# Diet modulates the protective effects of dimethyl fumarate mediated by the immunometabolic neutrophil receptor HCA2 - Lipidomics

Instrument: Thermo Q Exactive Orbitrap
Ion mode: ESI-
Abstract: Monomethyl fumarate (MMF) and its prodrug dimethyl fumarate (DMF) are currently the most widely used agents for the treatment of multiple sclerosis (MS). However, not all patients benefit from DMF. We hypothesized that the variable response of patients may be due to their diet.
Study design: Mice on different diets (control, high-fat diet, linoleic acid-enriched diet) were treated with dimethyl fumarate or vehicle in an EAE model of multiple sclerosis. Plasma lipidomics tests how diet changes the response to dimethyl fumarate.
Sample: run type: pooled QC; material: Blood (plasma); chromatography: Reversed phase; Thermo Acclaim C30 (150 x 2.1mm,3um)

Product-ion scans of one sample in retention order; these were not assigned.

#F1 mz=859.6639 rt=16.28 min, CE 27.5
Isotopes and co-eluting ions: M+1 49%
61.9883 999
91.9751 352
799.6667 239
168.0445 144
588.2391 96
519.8690 84
393.9352 84
425.2404 74

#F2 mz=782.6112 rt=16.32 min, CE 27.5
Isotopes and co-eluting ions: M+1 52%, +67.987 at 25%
305.2493 999
91.9760 312
335.2966 153
71.9475 95

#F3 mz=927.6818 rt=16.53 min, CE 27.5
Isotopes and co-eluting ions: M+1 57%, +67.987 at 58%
112.9871 999
799.6659 189
91.9732 187
448.8492 107
102.8732 98
590.8288 95
871.6275 90
145.8326 85
209.0661 77

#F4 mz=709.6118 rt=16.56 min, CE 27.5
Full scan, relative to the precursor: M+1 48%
61.9883 999
91.9730 219
299.2394 77
283.1816 71
194.2301 70
64.9242 70
659.9069 69
122.9903 59
112.0878 59
79.9529 58
67.9868 58
93.9132 57

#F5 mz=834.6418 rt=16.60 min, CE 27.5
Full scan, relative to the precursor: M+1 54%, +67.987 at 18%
303.2332 999
91.9726 693
91.9788 440
499.5648 288
80.0028 222
92.0585 195

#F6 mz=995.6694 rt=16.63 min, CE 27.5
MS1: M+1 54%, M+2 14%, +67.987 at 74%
112.9871 999
91.9749 299
799.6721 149
912.6637 69
322.3365 58
748.6396 58
258.8065 56
91.9165 55
171.2128 54
378.7672 54

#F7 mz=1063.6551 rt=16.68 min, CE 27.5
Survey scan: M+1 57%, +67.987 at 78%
112.9871 999
91.9763 95
180.9744 80
799.6744 47
1056.7100 24
615.8568 19
603.7184 18
206.7992 18
212.7876 17
942.2007 17
696.7517 16

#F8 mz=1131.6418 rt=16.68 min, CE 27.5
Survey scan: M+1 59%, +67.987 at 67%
112.9872 999
91.9756 153
180.9743 150
248.9610 138
951.7010 30
170.0345 24

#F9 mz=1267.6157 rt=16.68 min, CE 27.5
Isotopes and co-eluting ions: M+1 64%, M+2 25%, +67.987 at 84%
112.9871 999
248.9614 467
91.9769 366
180.9743 253
126.9566 73
182.9829 69
469.0633 64
239.2651 58
91.8948 58

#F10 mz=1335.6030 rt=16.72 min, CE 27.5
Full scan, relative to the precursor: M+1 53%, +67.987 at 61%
112.9871 999
248.9614 610
180.9740 286
316.9514 131
788.9733 120
950.4306 105
227.2608 104
150.1439 97
281.8119 94
197.1811 87
106.0516 84

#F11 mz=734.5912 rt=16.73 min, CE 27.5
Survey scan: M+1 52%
91.9749 999
489.5489 246
156.8327 239
112.0194 204

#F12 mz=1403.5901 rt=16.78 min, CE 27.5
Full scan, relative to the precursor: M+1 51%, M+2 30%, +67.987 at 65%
112.9873 999
248.9598 800
180.9738 332
316.9474 295
552.9349 180
249.8915 162
452.8756 162
599.0880 158
102.9476 147

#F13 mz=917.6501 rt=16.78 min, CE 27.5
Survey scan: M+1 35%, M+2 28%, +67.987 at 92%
102.9580 999
799.6687 320
91.9781 301
91.9721 224
200.9991 129
786.2924 122
89.0067 113
100.9096 113

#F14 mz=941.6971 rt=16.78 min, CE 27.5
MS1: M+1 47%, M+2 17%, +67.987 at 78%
127.0026 999
91.9737 732
217.8998 157
204.8063 146
133.0668 127

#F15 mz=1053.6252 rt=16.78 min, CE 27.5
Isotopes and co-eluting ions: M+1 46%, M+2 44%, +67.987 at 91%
102.9582 999
91.9725 481
91.9785 260
325.6924 161
634.8530 152
307.9970 140
74.0865 124

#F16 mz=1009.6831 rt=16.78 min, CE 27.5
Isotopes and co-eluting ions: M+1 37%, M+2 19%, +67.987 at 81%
91.9745 999
127.0027 585
112.9873 465
799.6745 274
930.4003 225
273.7975 225
551.5360 217
291.3485 197
280.8246 196
402.2377 183
180.9559 177
71.0950 143

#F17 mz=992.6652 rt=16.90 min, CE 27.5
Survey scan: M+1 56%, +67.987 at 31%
112.9872 999
91.9725 414
91.9788 321
95.9547 148
339.1094 146
160.0882 139
508.0360 138

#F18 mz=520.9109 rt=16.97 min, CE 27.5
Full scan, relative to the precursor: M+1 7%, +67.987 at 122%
91.9755 999
112.9870 600
298.3321 401
144.1739 358
263.2022 357
343.9888 355
272.0540 335

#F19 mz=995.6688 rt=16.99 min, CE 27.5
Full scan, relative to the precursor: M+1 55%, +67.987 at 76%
112.9872 999
799.6730 156
91.9733 128
91.9786 82
324.1723 66
917.6032 63
556.5718 63
791.0123 56
180.9738 54
105.1431 52
197.1359 50
90.1129 46
73.0263 43

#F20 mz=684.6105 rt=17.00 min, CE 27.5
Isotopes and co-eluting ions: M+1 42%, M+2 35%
91.9775 999
227.3095 352
88.9288 346
238.9456 328
123.8120 319
85.5250 315
60.2483 292
65.2965 271
56.7550 259

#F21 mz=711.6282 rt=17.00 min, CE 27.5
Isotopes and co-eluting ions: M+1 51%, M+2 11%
91.9756 999
61.9885 750
341.9030 347
181.0671 332
236.2926 294
221.2038 285
52.9259 246

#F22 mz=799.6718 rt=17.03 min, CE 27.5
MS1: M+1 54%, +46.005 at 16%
799.6713 999
168.0440 844
91.9739 598
78.9595 356
530.6238 141
582.7764 140
130.9195 135
116.9385 118

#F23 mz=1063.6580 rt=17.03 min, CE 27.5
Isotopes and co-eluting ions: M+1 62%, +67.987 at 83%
112.9873 999
91.9758 433
654.0211 98
591.0008 88
76.9678 81
180.9744 80
597.3668 75

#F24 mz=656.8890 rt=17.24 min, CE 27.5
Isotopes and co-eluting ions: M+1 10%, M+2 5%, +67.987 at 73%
91.9780 999
91.9721 881
248.9603 624
86.0137 620
107.0522 507
99.1131 498
209.0804 480

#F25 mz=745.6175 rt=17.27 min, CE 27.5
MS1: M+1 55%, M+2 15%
745.6151 999
82.8502 56
91.9757 11
82.8446 10

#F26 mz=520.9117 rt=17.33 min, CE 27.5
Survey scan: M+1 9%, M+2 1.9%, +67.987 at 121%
91.9779 999
91.9721 901
112.9871 704
494.1431 450
176.1175 449
481.3429 436
279.3033 420
68.1007 378
54.9542 317

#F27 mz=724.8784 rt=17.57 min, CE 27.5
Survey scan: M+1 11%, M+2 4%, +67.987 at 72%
91.9779 999
112.9872 878
436.3077 426
637.9257 416
708.6927 380
180.0549 368
243.0756 326
72.0226 310

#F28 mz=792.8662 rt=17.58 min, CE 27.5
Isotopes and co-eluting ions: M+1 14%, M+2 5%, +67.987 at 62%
91.9776 999
112.9872 773
91.9714 494
248.9611 409
257.0069 320
621.0460 307
656.5695 299
116.0253 295
745.5181 293
87.1169 280
142.8792 280
261.7898 256

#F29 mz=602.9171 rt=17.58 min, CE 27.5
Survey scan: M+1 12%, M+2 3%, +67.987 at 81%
112.9870 999
205.2265 821
83.0436 787
91.9772 749

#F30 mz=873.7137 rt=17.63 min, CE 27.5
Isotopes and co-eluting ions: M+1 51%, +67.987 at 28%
813.6862 999
168.0445 360
91.9736 319
774.8521 129
262.1732 107
643.9158 93
95.9494 89
170.1903 89
